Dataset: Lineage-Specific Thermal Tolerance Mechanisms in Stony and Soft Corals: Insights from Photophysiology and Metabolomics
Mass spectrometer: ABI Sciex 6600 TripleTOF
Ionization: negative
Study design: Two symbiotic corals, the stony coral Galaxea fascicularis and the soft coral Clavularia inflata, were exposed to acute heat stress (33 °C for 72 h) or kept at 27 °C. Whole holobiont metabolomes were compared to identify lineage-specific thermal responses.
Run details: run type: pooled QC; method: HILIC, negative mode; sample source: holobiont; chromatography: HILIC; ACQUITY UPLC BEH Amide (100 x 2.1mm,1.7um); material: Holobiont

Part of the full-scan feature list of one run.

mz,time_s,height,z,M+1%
477.300,25,1.1e4,-,-
271.070,25,9.3e3,-,-
264.309,25,8.0e3,-,-
143.033,25,5.0e3,-,-
223.099,26,4.3e4,1,9
209.056,26,3.4e4,-,-
207.040,26,3.4e4,1,16
695.469,26,2.2e4,1,32
637.388,26,2.1e4,1,41
627.401,26,2.0e4,1,44
371.096,26,1.8e4,-,-
589.237,26,1.8e4,-,-
603.403,26,1.5e4,-,-
613.387,26,1.4e4,-,-
278.147,26,1.2e4,-,-
284.151,26,9.7e3,-,-
475.341,26,9.7e3,-,-
330.107,26,9.5e3,-,-
625.393,26,9.4e3,-,-
159.028,26,9.2e3,-,-
553.282,26,8.4e3,-,-
375.116,26,7.1e3,-,-
307.156,26,7.0e3,-,-
206.045,26,5.3e3,-,-
381.116,26,4.6e3,-,-
232.070,26,4.2e3,-,-
209.083,27,4.4e4,-,-
353.199,27,4.4e4,-,-
421.119,27,4.1e4,1,28
295.090,27,3.7e4,-,-
423.010,27,2.7e4,-,-
190.068,27,2.4e4,-,-
440.801,27,1.6e4,-,-
560.870,27,1.5e4,-,-
299.082,27,1.0e4,-,-
269.130,27,9.7e3,-,-
318.734,27,9.6e3,-,-
270.137,27,6.3e3,-,-
562.869,27,6.2e3,-,-
403.118,27,6.2e3,-,-
